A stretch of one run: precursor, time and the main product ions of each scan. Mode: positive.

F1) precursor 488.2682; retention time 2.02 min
229.158	999
244.133	968
341.188	659
217.133	605
245.128	425
147.078	274
182.048	274
120.082	256
263.076	223
218.136	180
342.182	175
171.071	164
227.107	164
154.052	151
209.091	118
241.089	112
102.056	101
187.093	99

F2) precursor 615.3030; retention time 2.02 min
247.113	999
369.175	217
248.114	181
240.137	158
209.093	94
351.169	86
129.101	82
222.125	81
195.112	77
150.059	75
466.228	33
181.094	32
70.066	31
352.167	31
337.188	30
370.177	30
286.139	29
341.187	28

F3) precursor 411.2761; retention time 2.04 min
213.126	999
116.072	115
214.126	102
70.065	92
171.149	82
199.146	26
172.152	23
215.128	21

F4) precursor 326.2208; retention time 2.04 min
213.125	999
214.127	171
183.150	129
70.066	127
190.036	108
215.139	91
86.097	89
146.031	84
116.072	77
229.157	57
110.073	54
255.106	45
195.094	44
222.003	44
209.100	43
212.135	43
129.103	40
172.046	39

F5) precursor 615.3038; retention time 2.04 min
247.114	999
240.134	142
248.113	137
129.102	133
222.125	122
351.166	120
369.177	118
466.225	58
150.061	56
181.100	50
358.138	46
249.112	35
195.107	33
286.135	32
209.093	30
341.203	27
84.085	26
241.092	25

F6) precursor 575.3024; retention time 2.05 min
428.213	999
217.132	645
331.162	555
226.119	466
120.082	436
245.132	427
244.138	244
429.210	205
305.159	196
216.104	186
234.107	181
147.115	130
215.141	121
431.223	114
116.069	110
170.131	106
198.121	101
323.184	99

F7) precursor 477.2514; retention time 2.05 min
229.157	999
151.063	412
157.094	272
214.055	235
168.068	176
249.095	132
378.127	110
338.172	101
169.071	97
215.136	85
183.149	84
150.054	77
197.130	77
245.143	77
188.037	72
263.067	70
216.098	69
237.123	69

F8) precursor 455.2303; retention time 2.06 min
215.140	999
70.068	279
216.140	133
245.115	123
84.046	116
211.150	108
213.085	108
324.172	102
112.091	95
230.115	93
195.082	91
341.234	91
227.108	89
341.332	87
231.069	83
255.100	83
243.130	80
310.132	78

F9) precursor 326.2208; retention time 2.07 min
213.125	999
86.097	262
183.153	199
70.065	189
116.072	180
229.158	113
190.036	105
214.129	86
172.041	75
185.166	75
215.137	71
230.159	65
211.144	60
98.058	52
84.050	36
191.088	35
146.034	33
169.134	31

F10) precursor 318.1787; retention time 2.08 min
300.171	999
227.119	336
301.172	248
153.096	226
120.081	189
125.077	173
244.171	165
255.110	149
181.100	145
121.084	135
199.120	131
160.083	111
246.130	103
257.132	101
283.140	97
217.142	93
100.076	87
203.117	83

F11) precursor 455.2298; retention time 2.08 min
215.140	999
167.084	115
216.141	107
245.117	84
213.091	81
70.066	75
195.076	74
169.131	61
84.045	52
241.080	45
196.075	38
197.130	38
230.113	37
181.096	33
211.147	29
153.136	27
86.090	25
226.128	23

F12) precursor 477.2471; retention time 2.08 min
229.155	999
378.127	533
151.066	332
214.052	331
237.121	317
157.098	293
150.056	235
168.064	235
263.067	216
249.091	156
230.160	147
215.140	127
281.067	125
183.148	106
185.094	91
215.056	89
279.135	89
261.118	84

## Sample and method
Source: Pseudomonas aeruginosa
MS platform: microTOF LC
Genotype: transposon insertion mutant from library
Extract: ethyl acetate/methanol
Strain: PA14
Title: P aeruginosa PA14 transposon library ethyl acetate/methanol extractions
